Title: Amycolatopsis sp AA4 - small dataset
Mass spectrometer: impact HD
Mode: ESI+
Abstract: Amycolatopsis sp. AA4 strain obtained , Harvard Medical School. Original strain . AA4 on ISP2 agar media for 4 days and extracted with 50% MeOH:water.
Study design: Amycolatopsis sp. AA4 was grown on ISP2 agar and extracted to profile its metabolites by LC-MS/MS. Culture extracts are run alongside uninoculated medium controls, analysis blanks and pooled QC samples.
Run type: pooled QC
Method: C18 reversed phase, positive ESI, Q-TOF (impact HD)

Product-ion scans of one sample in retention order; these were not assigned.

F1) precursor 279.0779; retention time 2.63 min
* 92.020:42
* 108.017:72
* 110.034:10
* 122.045:18
* 124.062:100
* 155.989:45
* 186.013:38
* 204.025:46
* 213.095:26
* 279.077:18

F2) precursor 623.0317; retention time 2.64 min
* 331.942:8
* 393.964:17
* 413.970:9
* 415.965:8
* 455.984:13
* 475.988:18
* 477.985:33
* 540.004:74
* 558.015:24
* 623.031:100

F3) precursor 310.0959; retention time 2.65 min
* 182.040:7
* 210.037:20
* 210.074:12
* 238.070:100
* 239.073:14
* 282.062:25
* 310.096:34

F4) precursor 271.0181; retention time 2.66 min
* 92.020:59
* 93.024:5
* 108.017:100
* 110.034:5
* 116.000:15
* 155.988:73
* 156.992:7

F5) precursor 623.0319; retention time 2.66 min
* 393.964:15
* 413.971:11
* 415.970:11
* 455.981:13
* 475.987:14
* 477.985:30
* 540.004:83
* 541.007:10
* 558.015:25
* 623.031:100

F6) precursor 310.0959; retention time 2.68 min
* 182.040:11
* 210.037:34
* 210.074:26
* 211.040:4
* 211.076:4
* 238.070:100
* 239.073:14
* 282.063:83
* 283.066:11
* 310.096:58

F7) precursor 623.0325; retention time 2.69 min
* 331.944:10
* 393.962:17
* 413.970:12
* 455.983:14
* 475.988:17
* 477.986:26
* 540.004:86
* 541.005:12
* 558.015:25
* 623.031:100

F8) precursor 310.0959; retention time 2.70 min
* 182.040:12
* 210.037:35
* 210.074:24
* 211.077:4
* 238.070:100
* 239.074:14
* 282.063:75
* 283.066:9
* 310.095:47

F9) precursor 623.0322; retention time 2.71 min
* 393.962:20
* 413.969:11
* 415.965:10
* 455.981:15
* 475.989:20
* 477.986:35
* 540.004:84
* 541.005:10
* 558.015:24
* 623.030:100

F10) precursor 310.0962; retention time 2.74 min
* 182.039:12
* 210.037:24
* 210.074:20
* 238.071:100
* 239.075:16
* 282.063:67
* 283.066:10
* 310.096:57

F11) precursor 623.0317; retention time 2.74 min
* 393.964:15
* 413.971:13
* 415.967:9
* 455.983:14
* 475.990:19
* 477.987:31
* 540.004:93
* 541.006:10
* 558.014:26
* 623.032:100

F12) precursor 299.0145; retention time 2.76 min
* 65.006:15
* 93.004:52
* 108.017:33
* 114.993:9
* 116.001:20
* 120.018:100
* 136.014:29
* 148.027:91
* 183.986:89
* 299.013:13

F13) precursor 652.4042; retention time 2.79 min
* 147.053:10
* 169.112:16
* 185.145:6
* 197.109:12
* 213.143:10
* 244.114:100
* 245.117:15
* 310.201:15
* 409.274:4
* 440.246:15

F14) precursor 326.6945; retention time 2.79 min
* 70.033:21
* 86.067:15
* 130.025:27
* 147.053:43
* 169.112:54
* 185.145:31
* 197.109:25
* 213.141:20
* 227.086:22
* 244.114:100

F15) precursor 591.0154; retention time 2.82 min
* 155.989:6
* 285.007:4
* 306.991:100
* 307.994:12
* 308.988:31

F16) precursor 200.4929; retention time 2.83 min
* 74.899:13
* 92.020:36
* 107.033:9
* 108.017:32
* 155.990:43
* 167.943:53
* 169.939:10
* 185.955:100
* 187.953:16
* 188.984:13

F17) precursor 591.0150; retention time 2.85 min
* 155.989:9
* 285.013:5
* 306.991:100
* 307.996:11
* 308.986:26
* 309.992:4
* 322.955:4
* 325.001:6
* 358.980:4
* 376.988:5

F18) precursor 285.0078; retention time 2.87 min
* 65.006:10
* 92.020:88
* 93.024:4
* 108.017:100
* 109.018:4
* 110.033:7
* 129.992:11
* 155.989:81

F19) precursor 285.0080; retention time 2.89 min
* 92.020:61
* 108.017:100
* 110.042:6
* 129.992:12
* 155.988:83
* 156.988:5
* 262.920:4

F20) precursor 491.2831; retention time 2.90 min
* 70.032:24
* 129.077:5
* 136.053:42
* 159.070:6
* 229.103:5
* 229.138:100
* 230.141:18
* 235.129:19
* 266.097:5
* 351.192:5

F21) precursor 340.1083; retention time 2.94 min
* 182.040:13
* 186.036:7
* 210.037:29
* 211.041:5
* 235.044:5
* 254.030:13
* 282.063:100
* 283.065:15
* 312.074:5
* 340.107:18

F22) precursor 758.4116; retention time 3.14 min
* 217.115:11
* 227.086:22
* 245.114:10
* 268.153:12
* 344.171:100
* 345.173:17
* 491.248:6
* 588.303:31
* 589.304:14
* 758.414:10

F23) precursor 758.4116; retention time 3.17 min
* 217.117:20
* 227.086:29
* 228.090:8
* 245.109:20
* 344.172:100
* 345.176:17
* 491.246:9
* 588.300:33
* 589.303:10
* 758.407:10

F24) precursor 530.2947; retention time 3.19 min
* 70.033:14
* 120.055:8
* 127.061:27
* 155.059:50
* 156.063:9
* 183.129:6
* 229.137:100
* 230.142:16
* 284.126:5
* 302.139:5

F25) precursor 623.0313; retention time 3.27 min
* 331.945:12
* 393.963:18
* 415.964:11
* 455.981:19
* 475.988:18
* 477.985:37
* 540.005:87
* 541.006:11
* 558.016:32
* 623.031:100

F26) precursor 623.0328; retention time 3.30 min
* 393.962:23
* 413.970:15
* 415.966:14
* 455.983:16
* 475.989:22
* 477.985:39
* 540.003:95
* 541.006:12
* 558.015:31
* 623.032:100

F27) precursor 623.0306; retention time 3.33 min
* 393.963:23
* 413.971:15
* 415.966:13
* 455.981:14
* 475.989:20
* 477.986:40
* 540.003:100
* 541.006:10
* 558.015:35
* 623.032:98

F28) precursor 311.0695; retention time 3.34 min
* 92.020:17
* 108.017:32
* 154.038:8
* 155.046:8
* 155.989:44
* 156.054:100
* 173.037:7
* 218.005:12
* 245.088:15
* 311.069:27

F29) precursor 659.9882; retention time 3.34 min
* 311.070:37
* 312.072:11
* 333.054:34
* 334.055:8
* 348.073:12
* 349.024:48
* 351.167:8
* 355.034:100
* 385.040:26
* 387.038:8

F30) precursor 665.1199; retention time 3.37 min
* 311.071:8
* 333.056:22
* 334.057:7
* 353.146:5
* 355.035:100
* 356.040:17
* 357.034:8

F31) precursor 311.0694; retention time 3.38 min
* 92.020:28
* 108.017:43
* 154.038:10
* 155.046:7
* 155.989:38
* 156.054:100
* 173.037:10
* 218.006:9
* 245.088:10
* 311.069:15

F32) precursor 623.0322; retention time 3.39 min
* 331.943:8
* 393.962:14
* 415.966:12
* 455.982:12
* 475.990:16
* 477.986:28
* 540.004:75
* 541.010:9
* 558.014:23
* 623.031:100

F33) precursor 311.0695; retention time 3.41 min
* 92.020:29
* 108.017:34
* 154.038:10
* 155.047:9
* 155.989:33
* 156.054:100
* 173.038:11
* 218.006:8
* 245.088:9
* 311.068:17

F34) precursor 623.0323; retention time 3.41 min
* 331.944:8
* 393.964:16
* 413.972:10
* 415.967:8
* 455.982:19
* 475.989:17
* 477.985:29
* 540.003:92
* 558.014:27
* 623.031:100

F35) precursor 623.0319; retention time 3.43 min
* 331.943:9
* 393.964:19
* 413.969:11
* 415.967:10
* 455.981:14
* 475.988:22
* 477.985:33
* 540.004:95
* 558.015:29
* 623.032:100

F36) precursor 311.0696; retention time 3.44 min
* 92.021:23
* 108.017:27
* 154.038:8
* 155.047:8
* 155.990:41
* 156.054:100
* 173.039:8
* 218.006:9
* 245.088:12
* 311.070:17

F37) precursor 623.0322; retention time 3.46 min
* 331.943:11
* 393.963:19
* 413.969:13
* 415.965:13
* 455.983:20
* 475.987:17
* 477.985:35
* 540.003:94
* 558.015:25
* 623.032:100

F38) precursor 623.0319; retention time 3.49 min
* 393.962:16
* 413.970:10
* 415.964:9
* 455.984:14
* 475.991:14
* 477.987:27
* 540.003:78
* 541.006:9
* 558.013:24
* 623.031:100

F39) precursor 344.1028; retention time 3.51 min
* 186.034:4
* 186.069:5
* 214.065:5
* 270.062:100
* 271.066:16
* 288.074:6
* 298.057:11

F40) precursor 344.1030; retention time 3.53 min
* 79.023:6
* 110.042:7
* 158.071:5
* 185.064:8
* 186.037:5
* 214.070:6
* 270.062:100
* 271.063:12
* 298.059:16
* 316.069:9

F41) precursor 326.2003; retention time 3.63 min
* 92.019:24
* 108.019:50
* 109.021:8
* 142.037:73
* 143.037:16
* 155.989:100
* 170.072:15
* 203.988:9
* 205.086:16
* 297.055:8

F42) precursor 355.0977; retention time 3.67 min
* 168.055:16
* 186.047:16
* 200.064:30
* 212.051:15
* 229.057:20
* 243.071:71
* 244.079:55
* 257.090:36
* 259.104:78
* 305.059:100

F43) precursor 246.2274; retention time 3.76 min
* 70.033:3
* 88.046:13
* 102.063:2
* 106.058:13
* 121.075:3
* 184.184:3
* 202.198:5
* 228.215:22
* 229.218:3
* 246.227:100

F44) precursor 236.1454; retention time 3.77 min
* 91.024:33
* 191.065:41
* 192.070:80
* 203.065:32
* 204.071:85
* 205.079:61
* 206.087:44
* 218.088:56
* 219.096:100
* 234.120:69

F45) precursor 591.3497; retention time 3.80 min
* 233.116:16
* 278.177:100
* 279.180:22

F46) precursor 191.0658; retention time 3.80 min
* 115.027:3
* 152.041:2
* 165.048:25
* 166.052:2
* 178.057:5
* 189.050:44
* 191.066:100

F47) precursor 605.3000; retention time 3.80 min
* 233.116:13
* 278.177:100
* 279.181:20

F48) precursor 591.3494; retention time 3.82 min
* 233.116:18
* 278.177:100
* 279.180:18

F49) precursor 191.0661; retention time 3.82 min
* 115.028:3
* 152.039:4
* 165.048:33
* 176.043:5
* 178.056:9
* 189.050:57
* 191.066:100

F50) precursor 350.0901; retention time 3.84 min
* 129.081:8
* 334.095:8
* 350.090:100

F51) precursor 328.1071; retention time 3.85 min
* 123.057:5
* 129.082:5
* 198.071:5
* 282.063:100
* 283.066:16
* 284.074:15
* 300.076:34
* 301.080:6

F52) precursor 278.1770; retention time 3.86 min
* 91.025:51
* 105.042:63
* 117.043:71
* 155.063:43
* 179.064:37
* 191.066:100
* 205.083:52
* 218.092:68
* 233.116:85
* 278.177:44

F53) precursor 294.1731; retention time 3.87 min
* 91.025:33
* 105.043:76
* 117.043:77
* 155.062:38
* 178.057:28
* 191.067:100
* 204.072:28
* 205.082:54
* 218.091:83
* 233.116:93

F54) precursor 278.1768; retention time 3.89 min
* 91.025:61
* 105.042:64
* 117.043:77
* 155.063:41
* 179.064:37
* 191.066:100
* 205.082:59
* 218.092:72
* 233.116:93
* 278.176:43

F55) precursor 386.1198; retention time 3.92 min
* 108.016:6
* 114.039:8
* 129.080:7
* 155.988:10
* 229.092:100
* 230.100:85
* 231.106:37
* 304.103:6
* 320.145:6
* 386.119:52

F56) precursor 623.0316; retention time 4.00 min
* 331.943:11
* 393.963:19
* 413.972:13
* 415.966:12
* 455.981:18
* 475.989:22
* 477.985:38
* 540.004:98
* 558.014:28
* 623.031:100

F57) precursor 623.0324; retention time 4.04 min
* 331.945:9
* 393.965:16
* 413.970:9
* 415.965:9
* 455.982:12
* 475.986:16
* 477.985:31
* 540.004:83
* 558.014:25
* 623.031:100

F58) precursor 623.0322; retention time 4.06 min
* 393.964:14
* 413.971:10
* 415.967:11
* 455.982:11
* 475.991:16
* 477.984:32
* 540.004:85
* 541.005:9
* 558.014:30
* 623.032:100

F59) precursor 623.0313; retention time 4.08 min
* 331.947:9
* 393.963:18
* 413.968:11
* 455.982:16
* 475.988:15
* 477.985:32
* 540.005:78
* 541.005:11
* 558.014:25
* 623.032:100

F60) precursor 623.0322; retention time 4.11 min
* 393.963:20
* 413.972:12
* 415.965:11
* 455.982:16
* 475.990:21
* 477.986:36
* 540.004:78
* 541.005:10
* 558.016:28
* 623.032:100

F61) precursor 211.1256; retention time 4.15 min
* 84.930:100
* 98.031:81
* 102.945:33
* 114.066:34
* 138.103:54
* 153.043:33
* 154.050:43
* 169.055:41
* 183.128:63
* 184.093:95

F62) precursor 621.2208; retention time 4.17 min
* 322.094:100
* 323.097:19

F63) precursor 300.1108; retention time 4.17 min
* 184.092:5
* 212.089:12
* 268.083:100
* 269.086:15

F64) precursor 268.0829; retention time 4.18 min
* 184.092:61
* 185.096:7
* 212.089:55
* 213.092:6
* 268.082:100

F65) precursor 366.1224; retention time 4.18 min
* 109.073:5
* 268.082:13
* 322.096:32
* 323.097:46
* 324.101:6
* 328.085:4
* 338.095:5
* 364.104:4
* 366.123:100

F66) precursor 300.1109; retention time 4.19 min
* 184.093:6
* 212.089:13
* 268.083:100
* 269.086:14
* 286.095:4

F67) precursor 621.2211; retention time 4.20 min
* 322.094:100
* 323.097:19
* 393.963:7
* 413.970:6
* 455.985:8
* 475.990:8
* 477.986:14
* 540.004:41
* 541.007:5
* 558.015:12

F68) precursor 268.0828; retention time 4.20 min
* 76.976:4
* 140.964:4
* 148.990:4
* 184.092:60
* 185.096:9
* 196.092:4
* 212.087:44
* 213.089:5
* 240.217:4
* 268.083:100

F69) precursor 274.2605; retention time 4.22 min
* 70.033:3
* 88.046:8
* 102.063:3
* 106.059:8
* 191.067:1
* 212.221:1
* 230.233:3
* 256.249:18
* 257.251:2
* 274.260:100

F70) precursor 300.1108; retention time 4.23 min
* 184.094:5
* 212.089:12
* 268.083:100
* 269.087:11
* 286.094:4

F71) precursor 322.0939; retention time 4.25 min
* 320.079:18
* 320.296:3
* 322.095:100

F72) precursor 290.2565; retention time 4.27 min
* 88.046:23
* 118.060:10
* 242.232:100
* 243.236:15
* 272.247:5
* 290.257:41

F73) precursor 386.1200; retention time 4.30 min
* 106.039:6
* 108.017:6
* 129.076:6
* 155.989:15
* 202.080:7
* 215.073:9
* 229.091:100
* 230.098:29
* 231.106:19
* 386.118:40

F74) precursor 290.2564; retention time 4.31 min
* 88.045:10
* 102.025:6
* 112.966:5
* 116.044:25
* 242.232:100
* 243.234:9
* 290.256:42

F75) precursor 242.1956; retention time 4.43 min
* 131.977:17
* 148.994:17
* 184.094:100
* 185.095:42
* 212.089:95

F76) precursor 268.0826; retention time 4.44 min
* 184.092:59
* 185.095:7
* 196.093:3
* 212.089:53
* 213.093:6
* 268.083:100

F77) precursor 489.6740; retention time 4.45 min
* 268.083:7
* 314.075:9
* 319.086:11
* 328.091:27
* 333.102:52
* 334.105:5
* 342.107:100
* 343.110:11
* 489.674:21

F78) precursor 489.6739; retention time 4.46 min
* 268.083:10
* 314.075:11
* 319.086:9
* 328.091:31
* 333.102:41
* 334.105:4
* 342.107:100
* 343.110:11
* 489.673:12

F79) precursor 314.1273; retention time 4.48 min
* 212.089:11
* 268.083:100
* 269.086:14
* 286.094:4

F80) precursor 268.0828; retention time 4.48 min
* 156.059:3
* 184.092:62
* 185.095:6
* 212.089:53
* 213.092:6
* 268.083:100

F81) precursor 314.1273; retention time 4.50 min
* 212.089:10
* 268.083:100
* 269.086:15

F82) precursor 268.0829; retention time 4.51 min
* 156.056:3
* 184.092:48
* 185.095:7
* 197.062:3
* 212.089:59
* 213.090:8
* 268.082:100

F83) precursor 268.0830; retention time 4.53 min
* 136.036:3
* 184.092:65
* 185.095:7
* 212.089:61
* 213.093:7
* 268.083:100

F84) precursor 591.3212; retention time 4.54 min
* 233.118:17
* 278.176:100
* 279.181:22
* 309.142:4
* 336.110:44
* 337.113:14
* 437.183:9

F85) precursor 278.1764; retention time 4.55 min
* 91.024:71
* 105.042:29
* 117.043:61
* 155.062:31
* 179.063:36
* 191.066:100
* 205.084:61
* 218.090:52
* 233.117:56
* 278.175:50

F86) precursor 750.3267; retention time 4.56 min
* 336.111:100
* 337.115:16
* 437.188:30
* 438.191:7

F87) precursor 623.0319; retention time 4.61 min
* 331.947:10
* 393.964:17
* 413.969:13
* 415.968:12
* 455.984:17
* 475.990:23
* 477.985:40
* 540.003:92
* 558.015:29
* 623.033:100

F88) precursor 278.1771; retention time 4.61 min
* 91.025:44
* 105.042:52
* 117.044:58
* 155.063:29
* 179.065:38
* 191.066:100
* 204.073:28
* 205.084:35
* 218.091:45
* 233.116:69

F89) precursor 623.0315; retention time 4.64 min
* 393.962:21
* 413.971:15
* 415.967:17
* 455.981:19
* 475.990:19
* 477.985:36
* 540.005:94
* 541.008:12
* 558.015:27
* 623.032:100

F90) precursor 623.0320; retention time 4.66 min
* 331.944:11
* 393.964:27
* 413.972:12
* 415.965:14
* 455.983:19
* 475.988:24
* 477.984:32
* 540.004:82
* 558.016:30
* 623.031:100

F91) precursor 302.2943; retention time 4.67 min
* 88.047:7
* 102.063:2
* 106.058:9
* 268.083:7
* 284.283:18
* 285.290:2
* 302.294:100

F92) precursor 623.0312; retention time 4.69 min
* 331.944:10
* 393.962:13
* 413.970:11
* 415.967:10
* 455.980:15
* 475.987:16
* 477.983:37
* 540.003:83
* 558.013:30
* 623.031:100

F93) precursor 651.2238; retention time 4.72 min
* 336.110:80
* 337.095:100
* 338.099:20

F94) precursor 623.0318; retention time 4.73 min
* 331.944:9
* 393.966:15
* 413.969:14
* 415.968:9
* 455.981:17
* 475.989:18
* 477.984:31
* 540.004:91
* 558.014:28
* 623.031:100

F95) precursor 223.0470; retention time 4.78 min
* 148.990:9
* 151.005:9
* 190.982:75
* 191.984:14
* 194.980:9
* 207.014:100
* 208.994:64
* 210.992:14

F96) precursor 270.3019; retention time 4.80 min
* 85.072:3
* 102.100:5
* 184.092:20
* 184.187:5
* 186.202:28
* 187.203:3
* 212.090:9
* 226.233:2
* 268.082:14
* 270.302:100

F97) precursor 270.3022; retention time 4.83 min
* 96.061:4
* 102.097:3
* 184.092:20
* 186.202:12
* 212.086:10
* 226.239:4
* 268.080:23
* 270.301:100

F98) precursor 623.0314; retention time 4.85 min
* 331.944:8
* 393.963:18
* 413.971:12
* 415.965:10
* 455.982:15
* 475.990:17
* 477.985:32
* 540.004:80
* 558.016:26
* 623.031:100

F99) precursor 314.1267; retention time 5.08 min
* 212.091:11
* 268.083:100
* 269.087:15
* 286.092:7

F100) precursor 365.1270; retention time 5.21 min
* 184.962:5
* 243.080:14
* 365.128:100

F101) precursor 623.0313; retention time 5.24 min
* 331.943:10
* 393.962:12
* 413.970:12
* 415.966:13
* 455.982:16
* 475.990:20
* 477.986:37
* 540.004:78
* 558.015:28
* 623.031:100

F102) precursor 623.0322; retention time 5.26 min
* 331.945:9
* 393.965:16
* 413.973:10
* 415.967:11
* 455.983:19
* 475.990:18
* 477.985:39
* 540.004:89
* 558.015:31
* 623.033:100

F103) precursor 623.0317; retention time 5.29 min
* 331.943:10
* 393.964:17
* 413.967:10
* 415.965:10
* 455.982:16
* 475.989:20
* 477.987:30
* 540.004:82
* 558.014:27
* 623.032:100

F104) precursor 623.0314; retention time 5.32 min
* 393.964:23
* 413.972:14
* 415.969:14
* 455.980:19
* 475.989:18
* 477.984:38
* 540.004:96
* 541.006:12
* 558.015:30
* 623.032:100

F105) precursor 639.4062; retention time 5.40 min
* 336.113:11
* 337.114:5
* 639.406:100

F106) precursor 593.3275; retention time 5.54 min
* 242.925:5
* 305.232:5
* 593.330:100

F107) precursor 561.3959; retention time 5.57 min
* 80.916:5
* 500.375:6
* 559.384:12
* 559.513:8
* 561.396:100

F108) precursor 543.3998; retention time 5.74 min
* 483.377:100
* 484.380:36
* 485.377:5
* 543.400:25

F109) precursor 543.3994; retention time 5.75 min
* 483.379:100
* 484.379:38
* 485.383:8
* 543.401:26

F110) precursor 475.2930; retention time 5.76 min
* 142.998:5
* 176.009:5
* 184.959:5
* 251.031:76
* 252.037:12
* 307.099:100
* 308.102:10
* 363.162:92
* 364.167:20
* 473.343:13

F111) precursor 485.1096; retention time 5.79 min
* 184.957:5
* 283.032:4
* 485.110:100

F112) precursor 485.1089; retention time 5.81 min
* 164.990:2
* 224.045:2
* 485.107:100

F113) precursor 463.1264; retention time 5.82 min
* 73.015:13
* 207.016:27
* 223.048:65
* 224.044:15
* 225.027:89
* 281.039:42
* 282.036:13
* 297.065:13
* 299.048:100
* 300.049:16

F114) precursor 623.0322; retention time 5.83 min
* 331.943:9
* 393.963:15
* 413.969:12
* 415.965:11
* 455.984:11
* 475.991:18
* 477.985:30
* 540.003:80
* 558.014:20
* 623.032:100

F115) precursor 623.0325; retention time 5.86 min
* 331.946:13
* 393.964:21
* 413.969:11
* 415.968:12
* 455.982:17
* 475.992:23
* 477.985:34
* 540.004:91
* 558.015:28
* 623.033:100

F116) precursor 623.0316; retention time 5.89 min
* 331.942:11
* 393.963:24
* 415.967:13
* 455.983:19
* 475.989:26
* 477.986:38
* 540.004:100
* 541.004:11
* 558.015:39
* 623.032:96

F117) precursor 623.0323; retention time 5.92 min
* 393.965:18
* 413.971:12
* 415.966:18
* 455.985:21
* 475.990:19
* 477.985:34
* 540.005:90
* 541.003:11
* 558.016:29
* 623.031:100

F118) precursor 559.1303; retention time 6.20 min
* 184.962:4
* 268.988:3
* 301.054:3
* 497.391:30
* 498.401:6
* 557.424:7
* 559.129:100
